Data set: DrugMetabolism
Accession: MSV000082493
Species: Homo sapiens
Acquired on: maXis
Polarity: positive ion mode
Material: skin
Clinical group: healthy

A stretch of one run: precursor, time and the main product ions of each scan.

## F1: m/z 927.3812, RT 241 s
strong (>30%): 927.380
medium (5-30%): 867.363
weak (<5%): 167.035 195.101 219.117 225.886 247.150 290.161 305.196 307.180 371.262 374.125 380.201 437.194 437.226 438.201 468.279 509.214 509.281 517.301 519.299 531.256 567.267 611.302 627.282 628.293 687.286 695.795 748.332 807.335 868.367 869.346 869.390 923.435 923.511 925.414

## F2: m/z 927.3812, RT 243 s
strong (>30%): 927.382
medium (5-30%): 867.365
weak (<5%): 211.111 215.144 393.221 399.073 435.023 467.223 509.271 511.176 532.766 547.272 561.199 569.333 582.218 609.295 611.328 617.283 627.275 687.288 688.306 689.305 695.289 747.322 748.313 778.350 807.348 808.342 809.354 868.354 869.381 870.376 923.477 925.361 925.441 925.535

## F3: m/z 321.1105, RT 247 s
strong (>30%): 321.109
medium (5-30%): 83.041 89.020 90.024 91.049 123.113 139.005 139.114 147.105 155.109 178.090 179.106 180.114 189.102 197.078 200.065 203.104 206.836 207.057 207.100 233.151 235.132 253.079 259.195 268.173 269.101 271.076 275.159 275.202 277.100 284.199 289.085 293.172 305.240 313.024 319.123

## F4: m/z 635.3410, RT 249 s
strong (>30%): 635.341
medium (5-30%): 227.129 337.119 338.107 409.222 593.259 631.340 633.359 633.406
weak (<5%): 99.980 125.091 143.107 144.109 149.060 167.107 181.096 240.189 274.877 275.117 292.890 328.100 332.198 333.169 335.147 335.180 337.078 337.228 339.169 363.236 390.224 391.205 415.228 443.088 449.253 454.270 632.353

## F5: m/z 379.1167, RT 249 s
strong (>30%): 379.116
medium (5-30%): 111.074 120.051 121.095 125.093 134.060 135.114 149.057 153.083 156.072 165.084 181.122 183.100 184.140 187.113 196.121 208.141 209.112 221.107 227.236 231.058 249.150 253.099 270.074 270.157 282.017 291.121 294.277 311.119 322.182 341.120 342.258 343.237 359.271 363.223 377.218

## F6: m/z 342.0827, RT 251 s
strong (>30%): 105.030 149.057 283.027
medium (5-30%): 106.033 150.060 239.000 265.015 267.015 281.030 284.029 285.027 342.082
weak (<5%): 163.073 182.973 194.973 200.982 212.986 266.019 340.115

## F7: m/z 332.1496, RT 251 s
strong (>30%): 149.058
medium (5-30%): 105.029 150.061
weak (<5%): 179.000

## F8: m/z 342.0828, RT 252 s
strong (>30%): 105.030 149.057 283.026
medium (5-30%): 150.061 239.001 265.015 267.018 281.033 284.029 285.027 340.113 342.082
weak (<5%): 106.033 163.075 194.974 212.983 220.987 240.004 266.015 287.022

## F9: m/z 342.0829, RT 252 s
strong (>30%): 105.030 149.057 283.027
medium (5-30%): 106.033 150.056 163.075 238.999 265.013 267.018 284.028 285.026 340.114 342.078
weak (<5%): 182.972 207.058 212.974 220.989 263.237 281.026 287.026 323.205 339.254 340.258

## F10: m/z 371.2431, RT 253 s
strong (>30%): 189.108 371.244
medium (5-30%): 111.072 125.093 127.110 143.104 145.101 149.061 171.101 227.131 248.115 268.265 340.651 355.418 369.264 369.382
weak (<5%): 123.079 132.992 153.085 161.132 168.082 197.119 229.048 233.992 239.080 250.086 261.037 284.692 289.135 296.118 318.984 319.101 329.988 333.162 335.253 347.026

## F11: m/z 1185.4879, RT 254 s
strong (>30%): 1185.493
medium (5-30%): 1125.472
weak (<5%): 173.149 225.107 245.048 246.156 257.131 473.274 571.337 596.689 597.340 636.349 708.383 766.394 769.350 775.290 885.392 945.406 971.397 1005.347 1005.437 1013.037 1051.983 1052.766 1065.450 1066.447 1125.594 1126.471 1127.490 1128.433 1142.697 1155.123 1169.217 1174.000 1181.539 1181.599

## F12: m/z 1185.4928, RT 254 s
strong (>30%): 1185.492
medium (5-30%): 1125.475
weak (<5%): 205.078 211.101 223.090 287.170 420.214 464.063 465.257 503.285 532.360 545.343 565.304 629.337 695.244 705.328 715.228 765.337 769.454 885.449 914.597 935.876 946.422 1005.435 1006.402 1007.418 1053.366 1065.447 1066.436 1126.477 1127.493 1155.999 1181.490 1182.500 1182.589 1183.704

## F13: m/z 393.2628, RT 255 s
strong (>30%): 393.261
medium (5-30%): 123.040 225.114 233.193 245.073 289.134 337.108 356.199 384.217 391.260 391.294
weak (<5%): 93.065 105.027 109.061 122.065 125.002 133.054 149.124 177.088 177.123 191.118 212.151 218.202 221.084 223.167 233.043 243.140 249.179 254.117 260.137 306.139 321.154 331.214 341.174 353.163 389.121

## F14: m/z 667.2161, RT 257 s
strong (>30%): 337.105
medium (5-30%): 335.219 338.110 353.098 665.355
weak (<5%): 233.082 249.127 337.238 339.114 339.246 354.102 369.191 664.339 664.409 665.419

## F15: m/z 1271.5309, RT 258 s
strong (>30%): 1271.527
weak (<5%): 192.091 369.186 389.231 427.093 499.316 505.156 529.294 552.657 590.257 619.356 637.183 649.319 652.677 737.422 748.516 785.471 798.881 853.308 899.405 919.802 937.873 964.496 971.420 998.979 1031.471 1091.455 1151.487 1152.481 1153.511 1211.525 1212.496 1213.499 1214.497 1237.462 1269.513

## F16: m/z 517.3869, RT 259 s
strong (>30%): 515.369 517.384
medium (5-30%): 163.077 184.071 261.120 277.142 291.193 514.352 515.294
weak (<5%): 81.066 123.043 131.082 135.057 167.105 188.113 200.092 205.136 208.106 216.122 222.080 277.100 289.110 294.174 317.172 361.672 374.221 410.099 417.205 433.330 439.162 461.287 498.271 507.617 514.292 515.191 515.255

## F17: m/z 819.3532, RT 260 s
strong (>30%): 819.353
medium (5-30%): 83.042 142.098 237.129 250.112 261.158 289.097 303.173 357.159 433.227 447.280 448.326 457.259 461.249 462.269 471.262 481.206 503.300 505.300 508.343 515.260 518.206 519.250 526.182 574.293 617.246 644.350 656.333 759.324 773.009 787.459 795.743 815.375 816.483 817.388 817.445

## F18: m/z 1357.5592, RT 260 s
strong (>30%): 1357.560
medium (5-30%): 1297.544
weak (<5%): 169.083 223.142 293.171 381.248 552.962 632.240 710.602 777.320 779.446 795.412 873.272 937.426 997.438 1013.092 1051.650 1058.438 1117.460 1118.492 1177.461 1177.520 1178.513 1237.440 1237.526 1238.536 1239.511 1298.548 1299.550 1300.559 1314.573 1314.847 1352.280 1353.543 1353.772 1355.532

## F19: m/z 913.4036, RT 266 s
strong (>30%): 913.407
medium (5-30%): 167.081 197.131 221.192 267.174 281.194 287.165 305.220 335.177 337.242 413.221 415.217 422.183 425.306 433.215 444.293 461.220 473.331 476.247 533.292 535.231 546.353 575.359 615.841 619.271 683.689 746.832 793.358 859.108 871.229 909.504 910.443 910.528 911.054 911.460 911.530

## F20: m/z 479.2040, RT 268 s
strong (>30%): 479.204
medium (5-30%): 477.247 477.312
weak (<5%): 123.038 127.085 131.051 147.116 149.086 150.082 152.080 166.066 169.110 178.089 187.144 189.096 190.071 211.114 223.128 223.164 266.136 268.178 271.054 291.201 332.213 336.189 349.194 369.158 394.204 431.281 435.492 441.368 444.340 445.307 450.271 476.279 476.310

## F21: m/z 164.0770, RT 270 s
strong (>30%): 105.030
medium (5-30%): 106.032 164.077

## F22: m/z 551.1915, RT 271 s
strong (>30%): 149.058 193.086
medium (5-30%): 133.082 150.058 194.088 548.369 549.372
weak (<5%): 97.062 144.075 149.017 163.075 166.085 177.115 191.189 209.107 227.125 227.213 295.070 321.143 333.101 339.213 339.255 341.099 342.104 343.114 349.357 365.148 379.186 385.142 392.219 547.376 548.701 549.266

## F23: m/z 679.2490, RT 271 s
strong (>30%): 337.106 365.135
medium (5-30%): 338.106 366.140 677.420
weak (<5%): 89.053 93.067 102.063 177.111 335.215 336.225 337.205 339.115 663.414 676.413 676.899 677.376

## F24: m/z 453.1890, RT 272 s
strong (>30%): 453.188
medium (5-30%): 451.267 451.300
weak (<5%): 80.050 89.054 121.097 135.077 140.111 145.122 149.062 149.135 153.085 153.109 155.061 165.120 173.078 196.925 227.201 252.957 261.134 263.176 275.169 279.230 280.114 291.161 306.969 317.200 359.292 372.296 377.162 379.321 381.278 389.671 406.157 433.303 435.292

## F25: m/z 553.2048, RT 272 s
strong (>30%): 553.204
medium (5-30%): 551.321 551.656
weak (<5%): 87.039 89.054 124.077 125.092 133.083 139.072 149.059 166.087 177.118 189.114 210.127 261.110 276.167 277.216 291.114 293.212 333.095 334.095 337.109 351.205 355.736 373.128 431.171 483.780 534.371 537.341 544.295 549.834 549.997 550.335 550.810 550.976 551.572

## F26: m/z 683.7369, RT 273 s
strong (>30%): 683.736
medium (5-30%): 133.081 365.139 366.142 367.145 680.469 681.742 682.076
weak (<5%): 87.039 89.056 124.073 144.076 166.087 177.108 188.105 210.114 221.141 289.183 333.214 335.166 337.105 338.112 341.202 353.180 377.741 407.201 495.251 539.294 586.341 676.073 680.343 681.340 681.409 681.447

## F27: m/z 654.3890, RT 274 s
strong (>30%): 654.384
medium (5-30%): 89.056 133.083 188.099 221.140 353.181 365.135 632.374 652.036 652.393 652.726
weak (<5%): 85.102 90.059 117.085 127.145 147.079 166.088 177.112 218.124 219.123 223.159 232.123 243.151 265.167 287.163 289.195 297.165 311.205 354.183 407.201 495.259 652.329

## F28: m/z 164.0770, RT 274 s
strong (>30%): 105.030 164.077
medium (5-30%): 106.033

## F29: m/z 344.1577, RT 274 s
strong (>30%): 163.074
medium (5-30%): 105.030 164.077

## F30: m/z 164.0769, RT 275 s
strong (>30%): 105.030 164.077
medium (5-30%): 106.033

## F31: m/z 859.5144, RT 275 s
strong (>30%): 859.513
medium (5-30%): 857.031 857.541
weak (<5%): 89.055 127.148 131.066 133.084 166.091 168.102 177.110 191.106 199.124 221.137 232.132 243.150 247.206 265.165 276.156 291.230 311.207 317.249 333.252 363.178 365.133 495.247 793.480 815.987 826.508 848.522 849.029 855.554 855.606 856.502 856.706

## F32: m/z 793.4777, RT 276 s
strong (>30%): 793.473
medium (5-30%): 133.083 790.993 791.495
weak (<5%): 87.039 89.054 117.089 121.062 124.079 127.143 131.067 144.073 146.091 165.087 166.089 175.097 177.111 178.115 188.103 199.125 219.121 221.137 232.134 243.150 247.206 265.164 291.231 309.191 335.258 363.179 397.239 750.926 760.970 782.489 782.988 790.464

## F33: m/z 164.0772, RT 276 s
strong (>30%): 105.030
medium (5-30%): 106.033 164.077

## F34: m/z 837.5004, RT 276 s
strong (>30%): 837.500
medium (5-30%): 834.489 835.019 835.519
weak (<5%): 87.037 89.054 117.088 127.146 133.084 134.087 144.077 163.074 165.088 166.089 177.110 199.125 221.137 243.150 247.207 253.139 291.230 335.261 365.139 399.252 493.281 493.320 495.251 496.245 793.967 794.438 804.518 804.997 805.490 806.000 826.499 833.499

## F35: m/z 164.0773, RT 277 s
strong (>30%): 105.030 164.077
medium (5-30%): 106.033

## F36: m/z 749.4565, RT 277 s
strong (>30%): 749.448
medium (5-30%): 133.083 177.111 746.965 747.465
weak (<5%): 85.096 87.041 89.056 121.063 124.076 131.066 134.087 144.074 149.094 155.096 165.089 166.089 178.114 188.103 193.123 199.124 209.116 221.137 235.133 243.150 247.207 265.164 291.230 292.235 335.257 407.205 451.234 706.393 738.454 738.956 746.437

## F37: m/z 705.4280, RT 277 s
strong (>30%): 365.137 705.421
medium (5-30%): 366.140
weak (<5%): 133.083 177.111 702.943 703.444

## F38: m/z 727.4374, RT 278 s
strong (>30%): 727.434
medium (5-30%): 724.955 725.455
weak (<5%): 87.039 89.055 121.062 124.079 131.066 133.083 144.074 155.096 165.090 166.088 177.110 188.102 199.123 209.119 210.117 221.140 243.152 247.203 265.165 273.218 291.230 292.234 309.189 311.206 335.260 353.221 407.207 451.232 495.258 694.433 694.934 716.449 724.429

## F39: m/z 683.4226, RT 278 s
strong (>30%): 89.056 133.083 177.111 199.125 221.138 243.151 291.232 680.401 680.931 681.431
medium (5-30%): 85.097 87.040 121.061 124.078 127.146 131.068 144.074 146.091 155.098 165.088 168.103 175.095 188.102 232.129 247.207 254.146 265.165 273.224 287.179 292.235 309.191 365.135 366.140 451.235 672.416 672.919

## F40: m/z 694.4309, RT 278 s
strong (>30%): 89.055 133.083 144.074 166.089 177.111 188.102 232.128 247.204 276.157 291.231 407.206 451.230 691.394 691.898 694.430
medium (5-30%): 85.096 87.040 131.071 175.097 210.117 221.136 254.148 289.191 298.172 311.200 333.215 335.258 355.228 415.089 495.257 539.279 631.362 690.896 691.456 692.396 692.454
